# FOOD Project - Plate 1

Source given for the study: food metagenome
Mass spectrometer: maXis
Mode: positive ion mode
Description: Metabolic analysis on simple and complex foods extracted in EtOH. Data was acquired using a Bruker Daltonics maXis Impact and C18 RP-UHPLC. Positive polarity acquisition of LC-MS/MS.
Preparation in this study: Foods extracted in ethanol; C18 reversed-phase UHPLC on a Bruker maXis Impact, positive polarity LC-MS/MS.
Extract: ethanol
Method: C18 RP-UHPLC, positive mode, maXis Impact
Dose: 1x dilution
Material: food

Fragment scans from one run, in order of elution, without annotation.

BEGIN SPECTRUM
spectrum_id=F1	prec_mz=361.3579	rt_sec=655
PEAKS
137.108 14 | 346.332 4 | 359.237 14 | 361.358 100
END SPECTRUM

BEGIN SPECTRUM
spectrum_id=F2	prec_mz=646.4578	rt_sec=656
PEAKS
115.076 21 | 117.090 55 | 175.133 24 | 186.125 29 | 215.145 22 | 233.178 23 | 313.199 38 | 371.242 36 | 380.244 49 | 380.747 23 |
389.252 86 | 409.270 69 | 429.281 24 | 438.289 74 | 438.791 45 | 447.293 86 | 448.296 25 | 467.308 66 | 467.811 26 | 496.328 32 |
505.335 72 | 525.347 24 | 525.854 26 | 554.366 22 | 563.375 82 | 564.383 25 | 621.419 100 | 622.421 22
END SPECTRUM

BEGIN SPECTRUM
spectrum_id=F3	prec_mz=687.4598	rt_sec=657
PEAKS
135.113 5 | 137.133 4 | 237.223 11 | 258.085 14 | 276.095 4 | 311.260 5 | 547.473 90 | 548.474 23 | 549.482 10 | 599.345 6 |
599.407 100 | 600.351 5 | 600.410 44 | 601.407 4 | 685.455 7 | 685.503 4 | 687.461 26
END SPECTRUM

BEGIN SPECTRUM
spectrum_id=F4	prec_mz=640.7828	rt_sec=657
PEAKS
115.075 34 | 117.091 58 | 157.105 38 | 175.133 54 | 186.125 28 | 233.172 28 | 313.201 33 | 351.226 29 | 371.239 27 | 380.248 61 |
380.748 23 | 389.251 66 | 409.270 63 | 409.772 39 | 438.289 88 | 438.791 42 | 447.293 100 | 448.297 31 | 467.310 47 | 467.807 32 |
496.329 41 | 505.335 54 | 525.351 28 | 563.377 46 | 621.420 45 | 638.090 32 | 638.427 31 | 638.765 29
END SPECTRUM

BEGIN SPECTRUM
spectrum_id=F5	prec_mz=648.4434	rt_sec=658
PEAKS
117.091 3 | 157.122 1 | 175.133 2 | 186.125 2 | 313.199 2 | 331.210 2 | 351.227 2 | 371.241 2 | 380.246 3 | 389.251 5 |
409.268 4 | 409.773 2 | 438.286 4 | 438.793 2 | 447.293 6 | 448.297 1 | 467.310 4 | 467.810 1 | 496.329 3 | 496.831 1 |
505.334 4 | 525.349 1 | 554.373 1 | 563.376 4 | 564.378 1 | 621.417 5 | 622.419 1 | 648.443 100
END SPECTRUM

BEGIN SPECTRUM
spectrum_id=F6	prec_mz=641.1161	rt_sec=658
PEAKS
117.091 44 | 157.104 27 | 175.134 38 | 186.125 28 | 233.174 32 | 313.199 29 | 331.209 32 | 342.219 26 | 351.224 32 | 371.241 28 |
380.247 50 | 380.746 30 | 389.252 75 | 409.267 64 | 409.770 48 | 438.290 99 | 438.792 45 | 447.292 100 | 448.295 24 | 467.310 68 |
496.329 46 | 496.835 26 | 505.337 66 | 525.351 31 | 554.372 24 | 563.379 37 | 621.420 41 | 638.426 28
END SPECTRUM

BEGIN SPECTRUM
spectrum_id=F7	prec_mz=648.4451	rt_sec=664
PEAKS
117.091 2 | 175.133 2 | 186.124 1 | 313.199 1 | 331.211 1 | 351.225 2 | 371.241 1 | 380.246 2 | 389.251 4 | 409.268 3 |
409.769 2 | 438.291 4 | 438.790 2 | 447.293 5 | 448.301 1 | 467.312 3 | 467.812 1 | 496.332 3 | 496.835 2 | 505.335 4 |
506.339 1 | 525.350 2 | 554.368 1 | 563.378 4 | 564.383 1 | 621.419 4 | 622.423 1 | 648.445 100
END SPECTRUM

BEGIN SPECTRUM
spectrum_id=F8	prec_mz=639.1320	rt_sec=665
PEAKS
117.091 81 | 157.106 24 | 175.135 64 | 186.126 26 | 233.175 33 | 313.200 40 | 331.210 21 | 342.220 20 | 351.226 41 | 371.242 31 |
380.248 67 | 380.748 22 | 389.253 99 | 409.270 86 | 409.770 44 | 438.289 96 | 438.794 52 | 447.296 100 | 448.295 24 | 467.312 76 |
467.812 38 | 496.332 53 | 505.336 66 | 525.352 33 | 525.852 27 | 554.372 28 | 563.380 51 | 621.422 42
END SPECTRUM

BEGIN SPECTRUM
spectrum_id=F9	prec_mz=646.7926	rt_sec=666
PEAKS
117.092 35 | 175.133 37 | 186.126 30 | 233.176 28 | 313.200 40 | 331.209 21 | 351.229 39 | 371.238 23 | 380.241 60 | 380.747 32 |
389.254 68 | 390.253 21 | 409.269 58 | 409.769 44 | 429.282 23 | 438.291 68 | 438.790 30 | 447.291 93 | 467.311 48 | 496.332 50 |
496.831 26 | 505.335 94 | 525.355 38 | 525.850 29 | 563.375 68 | 564.381 23 | 621.418 100 | 622.421 30
END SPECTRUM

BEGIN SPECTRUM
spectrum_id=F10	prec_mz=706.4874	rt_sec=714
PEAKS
184.073 19 | 400.262 6 | 438.294 6 | 447.298 11 | 467.809 8 | 525.353 12 | 563.376 8 | 679.458 8 | 703.532 12 | 704.534 12 |
706.489 100
END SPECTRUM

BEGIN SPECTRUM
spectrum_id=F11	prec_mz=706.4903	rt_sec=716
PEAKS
115.074 2 | 117.093 3 | 184.074 9 | 313.196 3 | 371.242 3 | 409.273 5 | 438.291 9 | 438.792 4 | 447.300 4 | 467.310 10 |
467.813 4 | 496.336 5 | 505.342 4 | 554.877 2 | 563.384 2 | 583.392 3 | 621.417 4 | 622.424 2 | 679.465 6 | 680.481 3 |
704.516 2 | 706.487 100
END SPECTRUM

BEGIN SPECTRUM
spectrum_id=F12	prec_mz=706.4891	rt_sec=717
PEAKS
117.091 3 | 157.121 4 | 175.128 2 | 184.074 9 | 186.127 3 | 313.203 4 | 351.223 4 | 380.750 2 | 389.250 4 | 409.267 5 |
409.774 3 | 438.290 7 | 447.293 4 | 467.317 6 | 468.320 3 | 496.322 3 | 496.832 6 | 505.337 5 | 525.356 5 | 554.375 3 |
562.493 3 | 563.374 6 | 612.911 3 | 621.414 4 | 622.422 3 | 679.454 4 | 703.533 2 | 706.489 100
END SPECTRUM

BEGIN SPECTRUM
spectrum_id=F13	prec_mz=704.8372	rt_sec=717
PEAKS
115.074 34 | 175.135 33 | 184.075 100 | 294.283 25 | 313.202 38 | 380.252 60 | 380.753 50 | 389.249 40 | 409.270 71 | 409.775 30 |
438.795 32 | 447.294 35 | 467.314 71 | 467.807 37 | 496.332 61 | 505.332 69 | 525.354 68 | 525.845 31 | 561.482 71 | 562.492 44 |
563.376 53 | 583.389 29 | 621.439 38 | 662.461 33 | 670.965 25 | 679.460 53
END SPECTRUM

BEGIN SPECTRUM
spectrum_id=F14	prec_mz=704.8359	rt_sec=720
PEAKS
99.080 27 | 117.089 35 | 184.074 71 | 186.123 42 | 313.200 30 | 331.209 32 | 342.215 25 | 351.224 43 | 371.245 32 | 380.246 64 |
380.761 23 | 389.250 81 | 409.269 84 | 409.769 36 | 438.291 65 | 438.789 72 | 447.297 95 | 467.312 93 | 467.819 35 | 496.330 71 |
496.835 35 | 505.332 33 | 525.358 48 | 561.493 100 | 563.379 42 | 603.403 26 | 621.422 43 | 679.462 67
END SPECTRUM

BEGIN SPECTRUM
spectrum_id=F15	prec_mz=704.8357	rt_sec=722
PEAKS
99.081 23 | 117.091 35 | 157.104 25 | 175.133 32 | 184.076 100 | 215.145 33 | 371.243 30 | 380.249 62 | 389.253 60 | 409.268 43 |
409.771 34 | 438.292 54 | 438.794 39 | 447.296 67 | 467.310 73 | 467.814 43 | 496.334 51 | 496.831 37 | 505.335 55 | 506.341 20 |
554.381 23 | 554.873 28 | 561.486 91 | 562.496 35 | 563.377 25 | 564.374 22 | 621.420 58 | 679.469 38
END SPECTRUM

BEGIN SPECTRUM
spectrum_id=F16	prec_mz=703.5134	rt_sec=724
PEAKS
117.091 31 | 175.132 12 | 184.074 74 | 186.126 14 | 233.174 13 | 251.237 16 | 342.223 18 | 380.244 18 | 380.753 16 | 389.253 38 |
409.268 34 | 429.288 13 | 438.288 49 | 438.794 20 | 447.295 32 | 467.313 26 | 496.333 22 | 505.337 35 | 525.362 15 | 561.488 100 |
562.497 31 | 563.375 16 | 563.504 13 | 564.382 11 | 612.416 14 | 621.411 20 | 622.429 11 | 679.464 32
END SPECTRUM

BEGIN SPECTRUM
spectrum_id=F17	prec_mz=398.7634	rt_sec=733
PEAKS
71.076 3 | 86.097 14 | 98.985 3 | 125.000 13 | 128.987 2 | 136.934 3 | 163.016 26 | 180.957 4 | 181.026 5 | 184.073 13 |
190.964 4 | 198.968 8 | 216.978 5 | 228.978 3 | 293.179 9 | 294.181 2 | 311.190 53 | 312.194 10 | 315.184 2 | 321.210 18 |
322.215 3 | 329.200 38 | 330.205 9 | 339.221 100 | 340.225 21 | 341.229 4 | 357.231 46 | 358.237 7
END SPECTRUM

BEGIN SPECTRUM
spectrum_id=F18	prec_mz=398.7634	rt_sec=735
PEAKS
81.071 3 | 86.096 15 | 121.102 3 | 125.000 16 | 137.001 2 | 154.944 4 | 162.948 3 | 163.016 24 | 172.954 3 | 180.956 4 |
181.027 7 | 184.073 14 | 190.964 3 | 198.968 7 | 216.978 7 | 228.980 3 | 258.042 3 | 293.179 10 | 311.190 46 | 312.193 8 |
321.210 17 | 322.214 2 | 329.200 33 | 330.203 8 | 339.221 100 | 340.224 21 | 357.231 42 | 358.234 8
END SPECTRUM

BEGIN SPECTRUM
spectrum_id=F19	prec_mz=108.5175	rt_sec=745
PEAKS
72.937 17 | 81.937 5 | 87.004 23 | 90.948 28 | 96.010 18 | 99.948 100 | 100.944 7
END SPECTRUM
